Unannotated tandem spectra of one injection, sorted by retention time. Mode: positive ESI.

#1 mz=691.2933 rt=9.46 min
peak_mz,I
180.1826,67
184.0674,62
189.1580,64
227.9818,63
285.2322,63
292.1081,81
321.2245,64
631.4649,65
689.3103,64
691.2949,999

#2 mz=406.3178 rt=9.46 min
peak_mz,I
87.0987,78
139.0087,75
170.9936,75
181.0481,77
184.0685,999
199.9336,81
264.2603,409
264.3068,83
360.3137,152
368.3860,76

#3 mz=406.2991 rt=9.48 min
peak_mz,I
124.9897,109
139.9903,130
184.0608,999
185.0615,123
188.9903,97
264.2494,602
265.2551,97
271.0940,125
360.2936,140
361.3162,88

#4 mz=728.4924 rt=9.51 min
peak_mz,I
135.1049,66
184.0571,66
294.2886,121
307.2695,90
337.2429,999
338.2462,183
339.2585,344
340.2607,83
392.2562,244
587.4837,120

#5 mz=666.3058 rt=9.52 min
peak_mz,I
138.0500,88
161.0868,143
184.0559,142
321.1826,75
415.0817,76
565.2021,83
621.2518,999
621.9649,137
622.2565,394
663.4672,74

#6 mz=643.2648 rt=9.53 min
peak_mz,I
121.0238,33
122.0603,30
184.0652,48
282.2663,30
370.3939,32
375.1531,44
391.1479,36
480.8958,32
623.2885,34
643.2650,999

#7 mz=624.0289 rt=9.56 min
peak_mz,I
331.9506,26
393.9651,52
413.9734,26
455.9799,41
475.9874,37
477.9843,55
540.0014,147
558.0103,50
622.0235,999
624.0276,33

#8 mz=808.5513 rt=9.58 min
peak_mz,I
146.9763,999
184.0664,872
603.5104,301
604.5156,132
625.4929,633
626.4944,289
627.4990,72
749.4806,636
750.4834,282
808.5512,687

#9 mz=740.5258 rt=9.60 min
peak_mz,I
146.9757,257
184.0676,302
185.0693,105
279.2548,125
363.2750,128
506.3420,110
603.5093,999
604.5156,103
681.4513,244
683.4667,105

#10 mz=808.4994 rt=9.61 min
peak_mz,I
146.9670,999
184.0549,736
465.1898,71
603.4726,270
604.4751,132
625.4529,710
626.4544,284
749.4308,447
750.4360,238
808.4998,715

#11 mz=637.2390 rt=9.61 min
peak_mz,I
147.1032,70
239.0217,76
336.9885,282
393.0448,319
525.1245,380
526.1265,125
581.1819,999
582.1870,290
583.1887,63
637.2380,385

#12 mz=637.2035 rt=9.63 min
peak_mz,I
147.0940,89
336.9696,403
393.0231,390
469.0416,77
525.0955,385
526.0977,103
581.1495,999
582.1513,286
583.1514,66
637.2026,258

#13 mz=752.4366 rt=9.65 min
peak_mz,I
114.0729,343
118.0678,264
184.0436,910
203.1470,224
307.2520,205
361.2151,999
362.2184,355
392.2314,297
613.4556,265
637.2026,188

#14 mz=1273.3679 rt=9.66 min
peak_mz,I
525.0825,32
581.1358,319
582.1384,94
637.1885,999
638.1906,310
639.1924,69

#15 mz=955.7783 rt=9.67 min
peak_mz,I
336.9602,35
393.0135,58
525.0824,103
526.0854,23
581.1364,653
582.1382,192
583.1393,40
637.1885,999
638.1904,358
639.1926,84

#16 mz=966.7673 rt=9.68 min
peak_mz,I
393.0124,57
525.0829,111
581.1349,681
582.1379,188
637.1874,999
638.1904,444
639.1917,89
659.1645,926
660.1664,370
661.1704,68

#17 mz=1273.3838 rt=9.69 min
peak_mz,I
525.0890,44
581.1426,392
582.1450,115
583.1479,29
637.1955,999
638.1985,367
639.2012,69

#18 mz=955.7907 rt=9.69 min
peak_mz,I
336.9640,40
393.0169,65
525.0881,121
526.0912,45
581.1424,679
582.1451,223
583.1502,49
637.1947,999
638.1972,360
639.1993,83

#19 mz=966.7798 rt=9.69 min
peak_mz,I
393.0181,114
525.0890,108
581.1417,560
582.1440,246
637.1946,862
638.1974,360
639.1981,71
659.1714,999
660.1741,352
661.1796,97

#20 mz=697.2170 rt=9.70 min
peak_mz,I
184.0430,28
336.9656,27
393.0154,45
525.0874,51
581.1416,170
582.1429,52
637.1945,128
638.1980,40
659.1725,999
660.1750,175

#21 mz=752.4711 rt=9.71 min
peak_mz,I
114.0779,168
118.0720,151
184.0523,986
203.1547,168
294.2790,179
307.2633,163
361.2319,999
362.2367,255
392.2475,322
613.4813,220

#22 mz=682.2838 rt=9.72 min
peak_mz,I
393.0404,520
394.0463,249
525.1095,343
526.1278,537
581.1761,445
582.1795,999
583.1808,504
637.2292,646
638.2392,911
643.2181,366

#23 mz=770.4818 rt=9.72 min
peak_mz,I
123.1045,72
137.1157,60
146.9647,100
184.0521,999
341.2654,57
627.4666,215
628.4614,105
629.4771,453
630.4796,261
633.5016,81

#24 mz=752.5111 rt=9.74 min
peak_mz,I
184.0613,859
185.0660,129
203.1661,143
294.2987,138
307.2833,150
361.2500,999
362.2558,250
392.2666,279
613.5159,298
750.4946,94

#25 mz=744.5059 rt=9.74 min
peak_mz,I
146.9721,59
184.0619,999
185.0645,42
263.2187,71
267.2517,52
306.2623,67
603.4950,650
604.4986,393
605.5010,84
606.5124,45

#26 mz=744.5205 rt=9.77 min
peak_mz,I
109.0971,65
121.0963,50
137.1275,50
184.0653,999
185.0700,37
263.2251,80
337.2568,40
603.5068,743
604.5099,268
605.5146,112

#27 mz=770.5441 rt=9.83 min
peak_mz,I
109.0967,81
124.9945,82
184.0673,999
185.0703,104
194.9968,98
341.2927,171
627.5126,149
629.5312,570
630.5307,239
633.5586,84

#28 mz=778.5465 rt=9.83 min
peak_mz,I
146.9772,248
184.0675,999
185.0715,116
385.2590,117
387.2744,418
575.4884,109
597.4653,97
637.5338,101
639.5476,148
723.4617,93

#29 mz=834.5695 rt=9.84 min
peak_mz,I
146.9775,311
184.0677,999
647.5716,98
651.5120,165
652.5182,140
653.5323,109
775.4938,221
776.4979,95
776.5688,79
834.5700,275

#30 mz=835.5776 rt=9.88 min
peak_mz,I
146.9777,581
184.0677,999
577.5005,127
629.5314,174
651.5098,364
652.5142,123
653.5273,144
775.5012,264
776.5635,130
835.5861,456

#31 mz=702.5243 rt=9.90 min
peak_mz,I
184.0687,479
266.2789,195
279.2604,208
313.2657,251
339.2792,999
340.2839,280
364.2490,273
563.5201,242
564.5250,152
659.2676,122

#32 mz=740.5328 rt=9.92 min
peak_mz,I
146.9773,184
184.0683,762
263.2288,117
279.2610,127
339.2774,147
603.5182,999
681.4689,239
682.4663,117
683.4801,104
740.5305,117

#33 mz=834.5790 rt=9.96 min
peak_mz,I
146.9781,451
184.0695,999
649.5089,111
651.5161,397
652.5219,206
653.5385,163
775.5099,271
776.5152,142
776.5743,125
834.5819,379

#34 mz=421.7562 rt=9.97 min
peak_mz,I
124.9963,461
140.9826,222
163.0128,999
167.0083,243
174.9869,245
179.0082,239
184.0707,563
185.0063,267
225.0382,416
334.1629,216

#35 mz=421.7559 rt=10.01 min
peak_mz,I
124.9968,510
153.0196,373
163.0117,487
164.9931,492
174.9867,530
181.0217,400
184.0685,999
185.0049,713
191.0011,440
334.1652,599

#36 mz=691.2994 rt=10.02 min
peak_mz,I
184.0641,110
240.0471,96
328.2711,74
355.1965,70
393.1773,80
403.2291,70
491.1676,71
636.2157,70
688.4930,85
691.2952,999

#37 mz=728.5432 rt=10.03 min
peak_mz,I
109.0998,54
135.1156,65
161.1305,58
294.3090,97
307.2940,87
337.2664,999
338.2692,257
339.2791,201
392.2832,202
587.5293,89

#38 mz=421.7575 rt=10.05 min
peak_mz,I
124.9986,411
140.9834,270
163.0117,617
170.9918,394
174.9859,309
184.0688,999
184.9805,255
189.0005,355
203.0186,335
334.1630,372

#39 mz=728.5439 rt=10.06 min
peak_mz,I
294.3087,58
306.2747,61
307.2916,98
337.2663,999
338.2695,255
339.2810,219
340.2857,63
390.2662,58
392.2827,223
587.5258,83

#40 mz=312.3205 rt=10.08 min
peak_mz,I
89.9852,50
116.1119,59
140.9922,53
171.0051,55
215.0153,58
237.1005,59
271.1579,116
285.2890,61
293.9997,54
312.3200,999

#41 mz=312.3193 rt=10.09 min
peak_mz,I
133.0698,96
144.1318,94
149.0653,99
158.1525,102
167.1588,94
172.0799,93
179.0432,99
190.0894,90
310.3052,164
312.3169,999

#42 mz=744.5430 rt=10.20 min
peak_mz,I
146.9780,65
184.0693,999
185.0709,54
537.5106,45
603.5206,327
604.5228,130
605.5281,40
683.4781,98
684.4838,39
742.5562,56

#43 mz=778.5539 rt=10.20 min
peak_mz,I
146.9786,281
184.0704,999
185.0715,125
385.2624,122
387.2794,308
598.5323,126
599.4894,132
639.5546,165
721.4636,117
723.4775,118

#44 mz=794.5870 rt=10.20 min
peak_mz,I
124.9954,41
146.9784,117
184.0691,999
185.0726,53
203.1737,34
606.5375,74
655.5473,189
656.5530,72
749.4958,36
794.5775,47

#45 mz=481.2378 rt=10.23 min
peak_mz,I
132.0949,110
135.1171,133
137.1292,211
173.0043,190
189.0004,114
217.1187,121
339.2813,229
395.2185,121
425.1687,273
481.2392,999

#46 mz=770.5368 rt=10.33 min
peak_mz,I
95.0828,61
124.9938,62
146.9753,157
184.0645,999
341.2918,88
627.5044,189
629.5209,235
630.5212,244
633.5510,86
711.4865,66

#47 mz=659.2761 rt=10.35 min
peak_mz,I
124.9903,18
165.0182,22
184.0604,41
307.1148,16
429.2647,16
638.2897,27
640.3057,27
641.2588,20
657.2121,16
659.2753,999

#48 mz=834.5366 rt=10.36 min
peak_mz,I
146.9716,931
184.0610,999
629.5000,129
630.5078,126
651.4816,513
652.4890,257
653.4957,189
775.4680,402
776.4708,222
834.5382,530

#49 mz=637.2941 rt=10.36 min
peak_mz,I
165.0198,226
241.0467,208
268.3332,125
295.0919,217
297.1009,159
353.1634,999
354.1632,193
525.1804,223
581.2333,253
637.2968,629

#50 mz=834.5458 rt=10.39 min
peak_mz,I
146.9726,560
184.0625,999
629.5118,181
630.5106,110
651.4915,394
652.4962,290
775.4705,360
776.4813,189
776.5436,150
834.5435,513

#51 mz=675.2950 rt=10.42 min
peak_mz,I
135.1190,31
179.1047,31
184.0686,33
253.0487,36
303.0916,31
313.2575,37
367.1856,31
619.2279,37
637.2869,36
675.2956,999

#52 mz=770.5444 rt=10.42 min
peak_mz,I
146.9772,166
184.0670,999
332.2831,60
341.2917,185
627.5099,151
628.5139,81
629.5276,188
630.5342,166
711.4747,73
768.5562,66

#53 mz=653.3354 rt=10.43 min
peak_mz,I
225.0656,147
255.0791,152
281.1293,119
311.1419,184
337.1909,120
367.2032,200
597.2739,191
598.2787,152
638.3425,120
653.3365,999

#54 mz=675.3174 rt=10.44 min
peak_mz,I
184.0722,103
312.1315,53
313.2682,100
367.2018,120
464.2753,55
467.2567,53
619.2523,62
649.9767,57
673.4973,55
675.3169,999

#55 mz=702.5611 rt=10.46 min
peak_mz,I
135.1211,177
184.0781,999
313.2822,303
339.2968,829
340.2992,305
364.2686,204
393.1875,347
417.1654,161
439.1522,321
563.5538,292

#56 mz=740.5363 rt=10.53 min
peak_mz,I
146.9783,135
184.0693,999
337.2607,76
537.5115,71
603.5192,380
681.4642,95
682.4657,79
683.4814,181
684.4860,116
740.5350,58

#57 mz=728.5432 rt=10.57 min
peak_mz,I
263.2318,52
294.3100,104
307.2932,108
337.2668,999
338.2700,257
339.2802,138
340.2840,45
392.2844,154
393.2869,45
587.5263,60

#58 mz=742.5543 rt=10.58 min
peak_mz,I
146.9792,105
184.0700,999
185.0737,41
537.5118,53
603.5198,368
604.5245,172
681.4681,44
683.4825,68
684.4846,41
742.5519,63

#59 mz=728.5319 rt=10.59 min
peak_mz,I
135.1127,47
263.2258,60
294.3056,88
306.2664,50
307.2880,120
337.2615,999
338.2642,249
339.2747,154
392.2763,198
587.5215,104

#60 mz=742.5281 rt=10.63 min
peak_mz,I
146.9730,52
184.0631,999
185.0661,57
537.4956,45
603.4996,347
604.5020,157
681.4429,33
683.4606,81
684.4687,53
742.5305,82

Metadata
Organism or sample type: Homo sapiens
Acquired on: maXis
Method: organic extract, maXis
Material: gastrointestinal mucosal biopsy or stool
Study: Human dataset
MassIVE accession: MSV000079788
